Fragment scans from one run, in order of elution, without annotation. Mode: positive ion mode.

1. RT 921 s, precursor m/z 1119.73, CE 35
Mass: 803.67; 916.71; 997.02; 1015.92
I: 70; 52; 100; 40

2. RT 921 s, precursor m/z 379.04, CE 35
Mass: 310.02; 311.00
I: 30; 100

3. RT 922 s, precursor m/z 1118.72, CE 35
Mass: 666.18; 983.46
I: 31; 100

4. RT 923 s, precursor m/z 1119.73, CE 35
Mass: 443.35; 540.42; 763.61; 877.40; 963.54
I: 26; 22; 100; 20; 15

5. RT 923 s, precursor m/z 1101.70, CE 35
Mass: 339.25; 357.09; 391.32; 485.33; 486.31; 504.33; 514.26; 536.24; 598.25; 607.34; 619.50; 632.32; 647.29; 665.33; 745.32; 834.42; 891.53; 892.43; 970.39; 988.61; 1043.42; 1083.63
I: 7; 3; 3; 17; 8; 6; 3; 2; 2; 8; 2; 2; 28; 100; 3; 3; 9; 4; 7; 3; 25; 32

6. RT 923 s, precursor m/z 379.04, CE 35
Mass: 310.09; 310.98
I: 38; 100

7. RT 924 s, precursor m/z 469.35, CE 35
Mass: 177.23; 183.19; 221.86; 225.29; 239.43; 246.22; 297.70; 305.63; 307.12; 349.13; 353.10; 365.88; 386.93; 394.27; 404.30; 405.26; 409.81; 412.95; 418.25; 424.71; 433.35; 441.04; 444.45; 450.52; 451.33; 452.43; 457.63; 460.39
I: 27; 19; 40; 36; 34; 40; 24; 87; 20; 29; 30; 22; 21; 78; 65; 60; 18; 18; 47; 22; 32; 23; 24; 40; 100; 27; 45; 67

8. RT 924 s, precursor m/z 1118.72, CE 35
Mass: 1082.50
I: 100

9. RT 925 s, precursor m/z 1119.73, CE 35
Mass: 683.37; 859.52; 965.50; 1101.04
I: 29; 54; 100; 19

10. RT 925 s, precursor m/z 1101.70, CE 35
Mass: 339.19; 357.35; 391.11; 485.29; 486.25; 504.34; 598.43; 607.31; 619.41; 632.22; 647.28; 665.23; 745.21; 834.39; 891.49; 892.37; 970.53; 988.53; 1043.50; 1073.50; 1083.62
I: 5; 2; 2; 17; 7; 5; 3; 7; 2; 3; 28; 100; 4; 3; 8; 6; 5; 5; 21; 3; 23

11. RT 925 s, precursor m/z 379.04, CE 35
Mass: 309.99; 310.97
I: 30; 100

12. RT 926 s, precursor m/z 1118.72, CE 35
Mass: 468.48; 1089.52
I: 56; 100

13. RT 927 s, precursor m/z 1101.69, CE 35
Mass: 339.22; 485.24; 486.19; 504.21; 514.34; 579.36; 598.55; 607.28; 632.27; 637.23; 647.22; 665.23; 745.34; 875.25; 891.43; 892.44; 970.51; 988.72; 1043.44; 1083.52
I: 6; 17; 5; 5; 4; 2; 3; 10; 4; 2; 28; 100; 3; 3; 6; 5; 7; 2; 21; 28

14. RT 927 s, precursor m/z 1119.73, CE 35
Mass: 570.94; 722.80; 1008.79; 1021.11; 1055.14; 1073.94; 1098.57; 1101.58
I: 26; 47; 20; 100; 52; 84; 44; 20

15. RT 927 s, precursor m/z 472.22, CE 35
Mass: 251.15
I: 100

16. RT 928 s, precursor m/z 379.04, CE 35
Mass: 309.98; 310.95
I: 33; 100

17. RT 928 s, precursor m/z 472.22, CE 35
Mass: 251.12
I: 100

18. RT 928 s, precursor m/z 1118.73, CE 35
Mass: 988.97; 1083.32; 1096.02
I: 22; 100; 77

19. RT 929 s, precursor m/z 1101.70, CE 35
Mass: 339.13; 391.25; 485.31; 486.33; 504.35; 514.14; 598.25; 607.34; 632.15; 647.30; 665.22; 745.50; 834.28; 891.29; 892.41; 970.55; 988.55; 1043.43; 1073.46; 1083.63
I: 7; 2; 18; 5; 4; 3; 4; 12; 3; 27; 100; 3; 2; 6; 4; 5; 3; 19; 2; 33

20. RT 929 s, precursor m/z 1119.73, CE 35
Mass: 655.54; 720.99; 1020.48
I: 35; 100; 58

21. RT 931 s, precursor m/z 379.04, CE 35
Mass: 309.97; 310.96
I: 30; 100

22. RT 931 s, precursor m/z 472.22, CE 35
Mass: 251.11
I: 100

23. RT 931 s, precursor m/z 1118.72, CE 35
Mass: 487.37
I: 100

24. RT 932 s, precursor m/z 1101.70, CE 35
Mass: 339.26; 391.24; 485.30; 486.20; 504.35; 514.44; 598.31; 607.25; 619.42; 632.32; 647.34; 665.28; 745.30; 834.31; 873.67; 875.42; 891.31; 892.32; 970.54; 988.53; 1043.50; 1073.33; 1083.61
I: 7; 4; 19; 6; 3; 3; 4; 9; 3; 3; 30; 100; 4; 3; 2; 3; 7; 7; 6; 4; 21; 2; 31

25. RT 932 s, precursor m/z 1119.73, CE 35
Mass: 505.04
I: 100

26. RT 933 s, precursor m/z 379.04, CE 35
Mass: 309.97; 310.96
I: 31; 100

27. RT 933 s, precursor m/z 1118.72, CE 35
Mass: 762.56; 989.30; 1052.74; 1060.89
I: 51; 58; 31; 100

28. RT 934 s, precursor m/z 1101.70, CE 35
Mass: 339.27; 357.04; 372.09; 391.35; 485.29; 486.27; 504.35; 514.26; 536.22; 598.27; 607.21; 632.23; 647.36; 665.22; 745.25; 834.43; 859.45; 873.46; 891.42; 892.49; 970.43; 988.85; 1043.48; 1073.45; 1083.57
I: 6; 3; 2; 4; 18; 9; 4; 3; 3; 2; 11; 4; 30; 100; 2; 2; 3; 2; 7; 6; 4; 2; 20; 2; 28

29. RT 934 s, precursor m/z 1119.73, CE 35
Mass: 588.47; 681.58; 810.38; 816.47; 963.73
I: 55; 77; 100; 26; 95

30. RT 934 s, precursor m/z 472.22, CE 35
Mass: 251.13
I: 100

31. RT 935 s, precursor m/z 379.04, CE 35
Mass: 310.00; 310.99
I: 30; 100

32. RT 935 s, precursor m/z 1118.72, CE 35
Mass: 494.09; 588.63; 668.16; 1091.69
I: 63; 65; 87; 100

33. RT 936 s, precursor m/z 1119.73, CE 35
Mass: 512.94; 855.29; 1078.34
I: 16; 100; 22

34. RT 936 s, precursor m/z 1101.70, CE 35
Mass: 339.19; 391.23; 485.21; 486.25; 504.21; 536.33; 598.27; 607.33; 647.38; 665.24; 834.22; 891.52; 892.38; 970.38; 988.43; 1043.41; 1073.61; 1083.62
I: 5; 2; 14; 11; 4; 3; 3; 10; 27; 100; 2; 6; 6; 4; 4; 15; 3; 30

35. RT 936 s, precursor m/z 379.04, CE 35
Mass: 310.08; 311.04
I: 42; 100

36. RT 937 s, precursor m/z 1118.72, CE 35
Mass: 607.51; 609.27; 642.02; 682.28; 854.20; 890.77; 1100.80
I: 62; 16; 44; 57; 100; 60; 12

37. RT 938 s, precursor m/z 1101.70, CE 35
Mass: 339.08; 357.26; 391.31; 456.21; 485.30; 486.31; 504.29; 514.33; 598.28; 607.20; 619.41; 632.27; 647.31; 665.25; 745.45; 833.45; 834.40; 873.59; 875.44; 891.34; 892.43; 970.36; 988.34; 1043.56; 1073.59; 1083.47
I: 4; 2; 2; 2; 19; 5; 4; 4; 4; 10; 2; 2; 26; 100; 4; 2; 3; 2; 2; 8; 6; 5; 4; 20; 3; 28

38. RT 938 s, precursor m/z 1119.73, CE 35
Mass: 626.45; 627.09; 722.31; 855.40; 973.27
I: 100; 27; 20; 26; 57

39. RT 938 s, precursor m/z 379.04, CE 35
Mass: 310.05; 310.96
I: 42; 100

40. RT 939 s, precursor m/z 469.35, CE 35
Mass: 179.09; 235.43; 279.20; 291.78; 298.36; 307.53; 320.98; 329.72; 339.27; 340.16; 341.73; 348.63; 351.99; 361.79; 364.17; 365.16; 376.89; 379.13; 389.07; 393.74; 410.06; 412.70; 424.30; 425.01; 438.29; 441.16; 451.03; 452.28
I: 22; 17; 11; 20; 10; 10; 10; 10; 25; 42; 14; 10; 10; 31; 28; 13; 27; 18; 12; 36; 15; 11; 23; 16; 26; 35; 100; 10

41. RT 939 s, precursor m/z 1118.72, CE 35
Mass: 427.76; 510.42; 561.97; 648.77; 668.45; 736.41; 775.21; 887.44; 986.07; 1090.23; 1109.26
I: 9; 14; 25; 22; 67; 14; 32; 22; 100; 27; 31

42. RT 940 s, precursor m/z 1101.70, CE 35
Mass: 339.19; 391.38; 485.31; 486.28; 504.20; 514.14; 598.38; 607.24; 619.41; 632.34; 647.24; 665.31; 745.40; 834.38; 873.42; 875.43; 891.46; 892.46; 970.46; 988.50; 1043.37; 1073.65; 1083.66
I: 6; 2; 16; 9; 4; 3; 3; 10; 2; 4; 27; 100; 5; 4; 2; 3; 7; 6; 4; 6; 19; 4; 24

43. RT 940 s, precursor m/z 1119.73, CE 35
Mass: 502.97; 914.51; 1078.42
I: 100; 51; 65

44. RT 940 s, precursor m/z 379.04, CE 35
Mass: 310.01; 311.06
I: 31; 100

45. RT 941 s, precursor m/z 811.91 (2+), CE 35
Mass: 666.24; 666.98; 679.92; 680.55; 681.45; 723.08; 728.38; 736.79; 737.53; 788.41; 789.15; 793.72; 794.57; 802.20; 994.43; 995.50; 1065.50; 1066.48; 1067.47; 1164.63; 1165.63; 1166.59; 1221.60; 1222.60; 1223.57
I: 13; 5; 16; 44; 5; 13; 6; 100; 44; 16; 9; 11; 3; 10; 2; 4; 4; 8; 2; 8; 18; 8; 3; 9; 3

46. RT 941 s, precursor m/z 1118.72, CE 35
Mass: 438.61; 769.55; 849.42; 877.90; 1075.54; 1081.64
I: 20; 36; 25; 100; 13; 38

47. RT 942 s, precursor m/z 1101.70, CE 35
Mass: 339.17; 485.32; 486.26; 504.37; 514.38; 536.29; 598.46; 607.45; 632.35; 647.26; 665.27; 745.39; 834.35; 859.25; 891.50; 892.44; 970.42; 988.42; 1043.47; 1073.50; 1083.60
I: 4; 20; 8; 5; 2; 3; 2; 10; 4; 30; 100; 3; 3; 2; 6; 7; 4; 3; 19; 2; 27

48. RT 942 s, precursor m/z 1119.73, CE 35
Mass: 643.42; 649.25; 855.59; 891.51; 1031.88; 1089.66; 1101.70
I: 93; 100; 84; 65; 79; 69; 36

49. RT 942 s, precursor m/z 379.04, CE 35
Mass: 310.05; 310.96
I: 40; 100

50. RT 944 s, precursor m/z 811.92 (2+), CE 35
Mass: 308.21; 665.96; 666.60; 680.21; 680.98; 722.85; 723.62; 728.16; 728.96; 736.73; 737.48; 788.35; 788.97; 793.40; 794.16; 802.27; 994.48; 995.52; 1065.51; 1066.52; 1067.48; 1164.72; 1165.63; 1166.56; 1221.69; 1222.60; 1223.64
I: 3; 5; 13; 47; 31; 11; 7; 7; 3; 100; 64; 13; 16; 5; 9; 8; 3; 3; 4; 10; 3; 11; 20; 11; 4; 8; 5

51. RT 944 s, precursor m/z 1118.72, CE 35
Mass: 596.22; 626.41; 871.44; 1086.49; 1098.51
I: 28; 13; 100; 52; 46
